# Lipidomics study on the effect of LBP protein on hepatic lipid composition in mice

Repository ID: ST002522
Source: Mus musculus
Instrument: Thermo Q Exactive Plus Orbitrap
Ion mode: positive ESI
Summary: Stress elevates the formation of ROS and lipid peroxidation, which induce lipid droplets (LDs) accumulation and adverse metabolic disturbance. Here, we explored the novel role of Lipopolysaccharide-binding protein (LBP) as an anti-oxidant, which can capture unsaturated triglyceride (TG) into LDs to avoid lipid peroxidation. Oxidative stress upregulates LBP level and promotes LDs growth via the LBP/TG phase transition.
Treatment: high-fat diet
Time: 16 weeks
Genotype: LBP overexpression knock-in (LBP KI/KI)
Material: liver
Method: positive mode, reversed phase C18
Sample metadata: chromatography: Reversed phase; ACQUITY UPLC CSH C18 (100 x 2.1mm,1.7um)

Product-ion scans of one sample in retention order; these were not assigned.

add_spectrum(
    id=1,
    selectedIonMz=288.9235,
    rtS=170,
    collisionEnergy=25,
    ions=[(220.9357, 55), (90.9776, 100)]
)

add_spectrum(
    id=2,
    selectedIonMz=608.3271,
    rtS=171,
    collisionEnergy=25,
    ions=[(608.3223, 27), (562.3206, 18), (506.2932, 18), (503.2475, 7), (477.2294, 6), (447.2220, 5), (227.1571, 3), (184.0741, 17), (104.1079, 100), (86.0975, 5)]
)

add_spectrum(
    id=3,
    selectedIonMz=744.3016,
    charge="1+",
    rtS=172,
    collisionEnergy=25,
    ions=[(712.1719, 3), (710.6012, 4), (641.1928, 4), (630.3054, 14), (595.1967, 100), (527.2075, 34), (487.2838, 7), (465.2373, 39), (396.3378, 4), (359.0274, 4), (262.0827, 5), (104.1077, 24)]
)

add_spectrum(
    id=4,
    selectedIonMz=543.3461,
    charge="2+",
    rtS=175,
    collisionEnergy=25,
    ions=[(982.5891, 12), (686.3029, 2), (607.6820, 2), (562.3210, 5), (543.3463, 59), (513.8091, 17), (506.3634, 15), (506.2945, 5), (477.2333, 4), (383.2131, 2), (342.3017, 2), (341.3061, 4), (336.2575, 3), (307.2889, 2), (228.7218, 4), (168.0353, 2), (144.8880, 3), (110.9314, 2), (104.1078, 100), (98.7209, 2), (86.0973, 6)]
)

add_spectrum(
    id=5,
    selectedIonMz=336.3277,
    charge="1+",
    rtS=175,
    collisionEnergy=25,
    ions=[(336.3309, 56), (319.3009, 100), (301.2907, 43), (179.1434, 7), (175.1491, 12), (163.1467, 7), (156.1385, 7), (151.1480, 8), (147.1163, 7), (137.1339, 8), (135.1175, 12), (133.8574, 7), (123.1176, 21), (121.1020, 15), (114.0923, 8), (112.0585, 7), (111.1175, 9), (109.1020, 29), (97.1018, 26), (95.0863, 34), (83.0864, 18), (81.0708, 25)]
)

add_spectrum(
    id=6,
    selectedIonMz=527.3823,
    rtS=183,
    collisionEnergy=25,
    ions=[(527.3817, 38), (509.3667, 9), (484.2536, 4), (466.3168, 3), (466.2410, 100), (465.2375, 10), (342.3093, 4), (187.0817, 4), (186.0784, 19), (185.0777, 14), (184.0743, 23), (167.9807, 21), (105.1115, 12), (104.1079, 28), (89.0605, 2), (86.0973, 3)]
)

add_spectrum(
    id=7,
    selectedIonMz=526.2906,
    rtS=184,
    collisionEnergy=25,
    ions=[(526.2896, 81), (508.3689, 13), (483.2472, 4), (465.2373, 100), (341.3062, 4), (186.0788, 14), (185.0777, 19), (184.0742, 46), (167.9805, 22), (106.1129, 3), (105.1113, 14), (104.1079, 43), (86.0974, 3)]
)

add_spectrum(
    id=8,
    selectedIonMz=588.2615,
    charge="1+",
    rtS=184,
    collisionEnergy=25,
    ions=[(568.2305, 6), (545.2216, 3), (542.2552, 12), (529.2728, 2), (527.2984, 3), (527.2078, 100), (486.2282, 2), (468.2173, 13), (275.9916, 3), (247.9619, 2), (104.1080, 5)]
)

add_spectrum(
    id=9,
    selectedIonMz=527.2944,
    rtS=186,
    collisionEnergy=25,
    ions=[(527.2944, 92), (509.3712, 3), (484.2504, 3), (466.2411, 100), (465.2381, 10), (342.3109, 3), (226.7556, 7), (186.0782, 10), (185.9913, 2), (185.0782, 8), (184.0742, 13), (167.9803, 20), (105.1113, 5), (104.1080, 13), (89.0609, 2)]
)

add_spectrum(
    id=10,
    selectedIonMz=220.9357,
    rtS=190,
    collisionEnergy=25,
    ions=[(203.1813, 2), (203.1079, 3), (175.1489, 4), (175.1131, 4), (133.1016, 3), (119.0860, 2), (93.0705, 3), (90.9776, 100), (81.0703, 3)]
)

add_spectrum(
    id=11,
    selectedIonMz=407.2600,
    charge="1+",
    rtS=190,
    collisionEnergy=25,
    ions=[(407.2590, 9), (384.2423, 5), (366.2331, 100), (366.1802, 4), (338.2384, 40), (320.2285, 4), (210.9299, 2), (97.0796, 3), (82.9125, 2)]
)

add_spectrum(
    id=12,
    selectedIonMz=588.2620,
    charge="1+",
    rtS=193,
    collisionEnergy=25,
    ions=[(588.2618, 3), (568.2325, 6), (542.2535, 12), (527.2993, 4), (527.2760, 2), (527.2079, 100), (468.2185, 12), (226.8827, 6), (88.8822, 2), (78.9383, 2)]
)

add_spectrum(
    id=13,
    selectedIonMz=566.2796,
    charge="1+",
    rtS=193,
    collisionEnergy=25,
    ions=[(561.3032, 6), (547.7246, 6), (520.2726, 63), (495.2452, 8), (477.2317, 100), (464.2516, 5), (459.2227, 11), (425.3254, 9), (313.3673, 6), (282.2792, 6), (168.0915, 5), (167.9188, 5)]
)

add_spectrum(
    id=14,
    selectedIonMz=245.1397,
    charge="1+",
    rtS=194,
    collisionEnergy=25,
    ions=[(245.1377, 84), (227.1273, 25), (189.1131, 100), (171.1022, 11), (161.1340, 18), (157.0863, 14), (125.0968, 58), (121.1018, 11), (111.0449, 10), (107.0863, 19), (97.1019, 33), (83.0863, 17)]
)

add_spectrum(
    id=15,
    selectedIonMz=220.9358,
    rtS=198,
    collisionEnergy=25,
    ions=[(203.1073, 2), (175.1125, 3), (147.1162, 2), (121.1016, 2), (97.0081, 2), (95.0858, 2), (90.9776, 100)]
)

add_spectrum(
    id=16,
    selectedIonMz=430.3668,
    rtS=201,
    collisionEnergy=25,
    ions=[(191.8422, 100), (175.1688, 89), (144.8608, 94), (75.9025, 78)]
)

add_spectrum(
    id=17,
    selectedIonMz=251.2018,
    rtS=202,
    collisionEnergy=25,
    ions=[(251.2049, 100), (233.1912, 36), (215.1806, 26), (205.1959, 9), (149.0969, 10), (147.1179, 15), (141.1279, 11), (135.1175, 19), (135.0811, 14), (133.1017, 16), (123.1179, 12), (123.0815, 12), (121.1022, 31), (119.0864, 12), (113.0967, 14), (109.1022, 24), (107.0865, 20), (99.0815, 10), (95.0866, 25), (93.0709, 21), (85.1023, 10), (81.0710, 25)]
)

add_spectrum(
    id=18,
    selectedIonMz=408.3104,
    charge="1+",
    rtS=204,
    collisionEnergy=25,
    ions=[(406.2923, 5), (367.2370, 13), (362.3060, 7), (339.2419, 6), (266.1737, 30), (250.1787, 100), (248.1637, 8), (236.1622, 16), (230.2334, 4), (221.1759, 22), (206.1521, 14), (195.1245, 6), (192.1365, 9), (178.1215, 11), (164.1055, 13), (150.0901, 12), (136.0741, 9), (122.0589, 6), (108.0432, 5), (94.0273, 27), (90.9776, 8), (81.0195, 69)]
)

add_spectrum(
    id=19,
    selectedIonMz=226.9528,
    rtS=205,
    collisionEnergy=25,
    ions=[(222.0297, 6), (210.1861, 80), (209.1182, 4), (204.0193, 8), (191.1077, 8), (189.1138, 5), (186.0598, 7), (184.9705, 4), (181.1232, 4), (167.0712, 4), (163.1124, 4), (158.9646, 13), (125.0970, 10), (123.0816, 4), (121.1019, 4), (109.1017, 4), (107.0871, 4), (97.1021, 4), (95.0866, 5), (90.9777, 100), (84.9607, 4), (81.0709, 5)]
)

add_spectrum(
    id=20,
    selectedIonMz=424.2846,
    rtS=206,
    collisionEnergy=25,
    ions=[(269.2338, 46), (239.1503, 100), (230.2685, 48), (222.1260, 52), (133.0870, 79), (96.9934, 74)]
)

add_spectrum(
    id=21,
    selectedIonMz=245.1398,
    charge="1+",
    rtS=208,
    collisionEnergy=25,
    ions=[(245.1381, 85), (227.1290, 22), (189.1132, 100), (175.1001, 11), (171.1021, 12), (153.0914, 13), (134.8416, 11), (133.1026, 13), (125.0969, 78), (119.9030, 11), (113.9642, 23), (111.0809, 19), (111.0448, 16), (107.0864, 14), (97.1020, 51), (85.9446, 11), (83.0865, 13), (81.0707, 20), (75.9302, 9)]
)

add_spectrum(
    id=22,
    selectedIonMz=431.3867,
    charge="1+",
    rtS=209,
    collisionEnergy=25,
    ions=[(294.8801, 100), (226.9516, 64), (203.8660, 48), (158.9653, 55), (95.0870, 48), (90.9778, 47), (81.0707, 61)]
)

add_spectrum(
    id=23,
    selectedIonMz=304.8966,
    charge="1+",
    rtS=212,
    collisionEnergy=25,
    ions=[(287.1645, 10), (247.8560, 8), (236.9075, 14), (143.0111, 9), (140.0497, 10), (118.0314, 9), (110.9150, 11), (106.9512, 18), (90.9776, 100), (77.0823, 8)]
)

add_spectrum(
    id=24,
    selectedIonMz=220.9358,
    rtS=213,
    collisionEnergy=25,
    ions=[(175.1118, 3), (119.0861, 2), (90.9776, 100)]
)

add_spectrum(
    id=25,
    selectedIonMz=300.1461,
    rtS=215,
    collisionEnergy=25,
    ions=[(300.1456, 100), (283.1792, 3), (265.2159, 4), (265.1793, 4), (234.9614, 4), (169.9864, 8), (109.1016, 3), (89.0603, 4)]
)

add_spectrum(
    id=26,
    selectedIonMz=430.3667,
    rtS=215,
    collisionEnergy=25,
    ions=[(370.2887, 84), (333.6953, 92), (244.2208, 100), (110.9135, 95)]
)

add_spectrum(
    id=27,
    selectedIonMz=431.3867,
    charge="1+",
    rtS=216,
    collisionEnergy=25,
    ions=[(294.8789, 93), (228.1967, 35), (226.9513, 41), (213.8840, 33), (181.1594, 41), (175.1491, 81), (173.1331, 56), (164.9227, 45), (163.1486, 55), (158.9652, 37), (153.1556, 32), (144.8835, 35), (135.9229, 35), (111.0811, 38), (110.9264, 38), (109.1023, 52), (107.0861, 52), (97.1021, 36), (95.0863, 100), (90.9775, 45), (83.0865, 45), (81.0710, 69)]
)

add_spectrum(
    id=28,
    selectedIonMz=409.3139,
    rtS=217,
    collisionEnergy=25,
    ions=[(316.8292, 33), (251.1817, 96), (250.1796, 42), (183.1773, 32), (90.9776, 47), (81.0196, 100), (80.9488, 55)]
)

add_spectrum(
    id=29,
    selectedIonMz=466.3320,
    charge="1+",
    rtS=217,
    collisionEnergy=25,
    ions=[(466.3268, 80), (448.3208, 44), (312.3270, 77), (294.3169, 100), (292.7823, 13), (242.2183, 14), (233.0457, 11), (230.8140, 16), (211.1892, 26), (210.1861, 33), (155.0111, 14), (90.9776, 20), (85.8967, 13)]
)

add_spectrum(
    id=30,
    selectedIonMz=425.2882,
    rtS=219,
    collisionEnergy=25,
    ions=[(288.9241, 49), (222.9309, 13), (220.9358, 100), (191.9812, 13), (168.0291, 13), (136.0016, 13), (129.8349, 11), (90.9775, 67)]
)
